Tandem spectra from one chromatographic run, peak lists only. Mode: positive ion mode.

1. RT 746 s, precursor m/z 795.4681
<peaks>
55.948   100
124.122   73
158.963   623
160.979   92
184.076   92
226.951   999
310.305   81
320.976   71
411.209   86
424.319   83
459.015   73
489.240   85
505.707   81
522.523   73
589.136   69
771.737   86
793.705   81
793.812   71
</peaks>

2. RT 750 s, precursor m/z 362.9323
<peaks>
90.976   439
95.880   153
135.174   94
153.085   149
158.963   999
193.094   192
226.950   239
237.171   141
249.161   157
263.169   102
303.122   176
360.153   161
361.220   172
361.267   176
</peaks>

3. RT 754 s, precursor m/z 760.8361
<peaks>
47.998   284
118.835   318
160.015   397
184.074   999
188.874   284
226.949   953
268.975   304
354.897   423
362.922   470
390.258   291
429.025   324
430.922   298
499.893   298
612.543   291
659.403   337
693.529   648
723.715   291
758.518   284
</peaks>

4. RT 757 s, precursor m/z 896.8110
<peaks>
158.966   286
216.922   335
226.949   999
270.978   300
277.181   300
307.145   391
331.215   314
344.958   314
420.878   482
420.951   300
430.918   615
488.876   524
490.886   426
564.984   300
624.824   321
827.715   335
827.795   307
894.849   405
</peaks>

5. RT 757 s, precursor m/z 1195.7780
<peaks>
158.963   999
203.021   400
226.952   666
276.981   433
321.129   455
362.927   621
430.916   422
498.922   544
528.578   455
537.306   400
544.374   444
582.852   544
634.862   433
640.906   400
787.837   433
854.805   721
922.673   422
951.652   588
</peaks>

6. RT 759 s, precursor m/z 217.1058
<peaks>
181.381   128
183.104   999
185.112   999
186.126   170
</peaks>

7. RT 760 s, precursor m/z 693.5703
<peaks>
157.105   580
158.963   500
198.974   395
226.951   967
282.318   411
284.908   370
336.304   419
351.231   467
362.918   910
367.931   395
385.202   435
393.242   387
433.291   395
441.227   379
469.404   379
484.248   395
691.613   516
693.561   999
</peaks>

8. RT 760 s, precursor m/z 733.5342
<peaks>
90.978   171
153.127   186
158.961   306
163.893   175
167.979   160
179.145   153
196.033   211
226.946   999
336.939   171
339.294   233
362.926   456
366.300   175
429.161   190
430.913   463
566.903   273
634.874   281
676.475   222
730.636   179
</peaks>

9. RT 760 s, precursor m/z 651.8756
<peaks>
48.936   234
158.961   391
173.020   229
226.950   809
242.924   530
242.949   290
243.936   491
244.948   262
245.148   218
260.269   312
264.268   999
268.962   257
344.236   285
362.932   268
364.938   234
465.220   212
588.365   246
648.569   285
</peaks>

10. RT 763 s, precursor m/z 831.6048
<peaks>
158.961   547
162.960   310
226.949   999
263.129   297
282.102   310
336.250   324
352.888   493
362.933   412
364.926   310
371.323   378
372.270   297
400.214   358
420.890   533
422.878   290
430.925   540
498.918   364
827.701   446
828.705   412
</peaks>

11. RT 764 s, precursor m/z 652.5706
<peaks>
135.972   144
155.956   138
158.966   192
215.025   144
226.946   208
227.947   183
244.990   157
245.943   173
264.274   250
265.271   138
279.193   138
282.280   157
292.291   157
349.936   144
500.936   166
534.833   144
632.630   205
652.561   999
</peaks>

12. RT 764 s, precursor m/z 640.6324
<peaks>
158.961   336
207.965   361
222.011   327
226.947   789
242.925   403
305.248   420
311.297   319
312.323   999
313.333   336
338.347   369
352.886   352
354.341   369
371.144   428
389.191   336
439.158   411
446.891   361
579.514   319
603.354   394
</peaks>

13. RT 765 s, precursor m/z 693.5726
<peaks>
59.933   128
122.094   165
151.150   119
170.170   182
226.951   383
284.921   128
298.266   133
305.164   153
311.008   111
335.146   122
350.353   133
352.891   182
352.952   133
362.929   153
430.917   136
430.952   131
628.577   114
693.563   999
</peaks>

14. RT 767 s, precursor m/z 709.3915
<peaks>
95.063   562
158.961   438
181.079   494
183.218   528
226.946   472
227.959   730
229.075   584
303.187   449
311.288   516
342.166   505
366.922   595
397.308   472
437.178   718
540.334   483
556.516   999
575.117   528
645.379   483
674.863   460
</peaks>

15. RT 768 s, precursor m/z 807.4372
<peaks>
226.949   332
235.130   151
277.147   195
362.919   267
364.951   195
403.273   173
404.912   195
434.308   159
591.497   184
672.860   159
674.626   170
709.373   999
709.687   155
710.385   386
711.381   202
712.372   159
715.565   155
792.567   162
</peaks>

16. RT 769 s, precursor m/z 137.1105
<peaks>
106.066   749
107.070   381
118.049   219
120.082   300
121.089   999
122.083   256
</peaks>

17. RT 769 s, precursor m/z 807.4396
<peaks>
158.964   689
226.949   500
230.924   310
251.167   409
265.958   340
345.135   424
362.924   462
363.281   310
430.910   719
533.307   310
651.838   318
663.395   333
709.373   939
710.378   469
711.388   999
712.378   348
721.515   333
742.583   333
</peaks>

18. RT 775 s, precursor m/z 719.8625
<peaks>
120.969   357
121.137   311
158.960   351
159.965   351
179.065   370
184.074   344
200.002   304
226.949   999
242.923   357
243.941   741
297.043   304
312.954   291
316.015   284
325.261   351
378.899   278
391.957   318
447.911   291
520.213   278
</peaks>

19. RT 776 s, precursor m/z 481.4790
<peaks>
107.966   179
173.054   202
181.075   202
191.014   179
198.979   170
230.930   179
231.924   243
240.229   999
241.235   211
242.246   252
243.252   211
270.274   266
301.899   284
371.157   174
413.262   188
441.301   188
461.324   197
481.475   197
</peaks>

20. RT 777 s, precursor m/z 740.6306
<peaks>
145.993   276
158.965   302
164.013   289
166.061   276
226.867   440
226.951   641
226.994   346
228.963   333
354.324   320
362.881   289
362.927   798
430.912   999
432.918   289
567.893   276
672.628   647
673.638   434
696.505   358
738.630   390
</peaks>

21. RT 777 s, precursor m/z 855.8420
<peaks>
184.072   380
226.949   999
270.239   388
294.948   371
362.924   553
430.909   595
446.868   438
447.895   652
466.864   380
498.900   710
517.911   363
575.406   371
583.893   330
702.908   330
703.846   371
788.580   595
801.559   330
853.720   586
</peaks>

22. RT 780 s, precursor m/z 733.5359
<peaks>
125.132   131
158.962   210
184.073   133
216.932   145
226.948   999
256.955   159
311.005   145
327.011   150
360.976   153
362.920   176
362.976   142
366.301   133
430.916   329
431.944   148
498.901   204
578.497   187
676.458   298
702.889   133
</peaks>

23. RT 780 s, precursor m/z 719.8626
<peaks>
184.080   155
226.948   999
243.943   226
311.928   145
323.181   145
325.297   155
336.933   162
351.139   152
353.319   162
362.934   300
378.900   148
379.905   173
403.940   162
415.202   148
581.478   155
593.879   180
664.477   219
717.491   152
</peaks>

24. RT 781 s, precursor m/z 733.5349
<peaks>
90.980   207
120.987   212
134.057   207
158.964   359
183.008   235
226.952   999
243.933   249
327.001   203
339.288   295
362.927   511
377.204   216
430.915   870
578.492   290
579.511   295
601.320   203
634.875   258
676.465   502
676.565   285
</peaks>

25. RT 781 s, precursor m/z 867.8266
<peaks>
158.965   395
205.138   226
226.951   999
237.082   231
242.927   243
362.935   282
430.914   282
493.322   248
532.894   293
534.351   220
550.904   344
597.011   237
603.380   271
659.054   271
666.627   316
703.549   243
864.811   243
865.805   293
</peaks>

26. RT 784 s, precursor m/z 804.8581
<peaks>
226.952   740
242.925   226
243.942   212
271.989   207
294.940   363
299.339   189
362.925   999
367.321   203
378.890   189
421.345   212
430.913   519
446.895   221
498.893   250
566.927   269
634.727   278
669.172   320
770.930   203
802.596   212
</peaks>

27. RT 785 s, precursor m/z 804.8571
<peaks>
90.978   175
158.963   188
174.946   158
226.953   999
362.923   225
430.916   471
437.193   148
461.373   148
498.904   269
537.907   168
566.900   246
634.879   185
669.665   205
702.868   256
703.876   158
721.809   168
770.839   239
802.562   192
</peaks>

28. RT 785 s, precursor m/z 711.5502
<peaks>
120.967   182
121.103   178
156.041   224
177.161   182
226.950   999
242.930   211
251.243   191
271.904   203
301.141   257
331.237   203
363.922   216
498.899   187
538.173   207
538.502   464
556.509   970
572.505   303
656.457   224
692.826   344
</peaks>

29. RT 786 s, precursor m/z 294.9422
<peaks>
90.978   999
142.122   336
158.965   327
160.132   413
197.063   379
205.121   258
</peaks>

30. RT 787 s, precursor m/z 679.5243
<peaks>
140.055   243
144.021   327
158.961   556
162.029   994
163.147   229
226.951   509
270.967   229
336.934   252
503.508   229
520.497   224
524.475   271
540.478   318
542.493   999
543.500   523
558.491   219
559.476   229
559.510   229
679.517   728
</peaks>

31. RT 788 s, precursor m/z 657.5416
<peaks>
120.050   205
158.964   220
226.952   516
262.253   256
280.267   212
298.907   311
311.321   267
336.930   285
434.891   498
500.483   783
501.497   252
502.879   205
517.959   216
518.490   999
519.404   220
519.493   549
520.501   289
610.862   216
</peaks>

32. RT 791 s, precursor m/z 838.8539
<peaks>
158.964   147
184.071   49
226.951   586
294.940   148
362.927   550
363.928   74
430.915   999
431.916   73
432.919   61
498.899   219
566.887   88
567.894   61
634.873   47
701.498   44
702.514   66
702.862   64
769.618   65
774.533   46
</peaks>

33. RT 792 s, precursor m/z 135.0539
<peaks>
106.069   621
119.076   414
120.078   637
121.090   999
</peaks>

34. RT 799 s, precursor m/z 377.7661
<peaks>
170.009   466
177.999   458
193.988   624
196.002   699
210.964   491
212.001   566
214.913   466
258.226   475
264.272   999
288.823   466
316.189   425
317.893   450
325.158   508
337.857   450
340.876   583
351.232   450
360.254   566
372.347   458
</peaks>

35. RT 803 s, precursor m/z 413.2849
<peaks>
250.946   377
268.034   353
284.952   461
303.187   484
308.722   484
311.377   346
312.828   361
318.947   415
324.899   446
336.875   377
342.376   515
343.185   353
352.863   461
372.812   346
375.193   353
376.307   361
382.234   999
400.211   353
</peaks>

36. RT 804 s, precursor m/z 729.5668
<peaks>
104.112   194
131.085   194
156.046   286
219.201   199
340.287   349
365.312   170
463.520   271
526.905   194
556.500   315
563.793   223
571.545   209
574.518   999
575.365   175
575.531   315
581.680   228
603.941   247
636.725   228
654.470   179
</peaks>

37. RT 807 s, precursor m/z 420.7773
<peaks>
141.974   538
271.090   527
300.878   472
309.904   604
315.200   593
342.858   999
348.895   395
354.172   373
357.206   373
363.152   395
371.415   505
375.204   406
376.871   549
378.885   538
388.727   472
399.284   604
399.797   417
414.845   439
</peaks>

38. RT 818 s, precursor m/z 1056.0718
<peaks>
126.026   312
135.056   999
136.056   437
536.245   464
680.744   366
720.866   392
828.605   490
867.532   375
868.592   366
875.500   250
913.190   259
913.545   401
914.201   392
916.264   419
920.598   268
943.990   901
944.955   259
945.000   259
</peaks>

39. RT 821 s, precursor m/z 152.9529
<peaks>
97.988   409
104.006   481
111.038   390
113.962   300
114.009   345
116.930   409
116.995   100
131.971   427
134.940   999
142.019   327
144.005   318
151.130   363
</peaks>

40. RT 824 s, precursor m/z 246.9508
<peaks>
97.990   487
127.004   307
130.005   350
134.093   282
135.051   999
144.916   290
154.907   282
160.013   239
162.047   350
163.003   359
165.913   367
171.928   239
189.972   393
193.002   290
194.922   401
196.934   333
203.932   324
241.954   401
</peaks>

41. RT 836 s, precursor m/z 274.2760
<peaks>
116.930   146
140.921   183
175.929   172
176.003   226
185.899   157
194.919   149
198.926   538
199.928   157
200.955   192
201.067   137
201.943   169
212.913   149
216.942   149
221.108   163
234.950   999
235.949   298
251.909   140
254.955   152
</peaks>

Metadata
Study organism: Bryozoan and Tunicates
Instrument: maXis
Study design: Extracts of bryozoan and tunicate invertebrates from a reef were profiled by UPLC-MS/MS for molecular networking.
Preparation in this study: Invertebrate extracts analysed by UPLC-MS/MS on a maXis instrument.
Sample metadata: method: UPLC-MS/MS, maXis; material: invertebrate extract (bryozoan or tunicate)
Title: Moorea Reef Invertebrate Interactions UPLC MS/MS
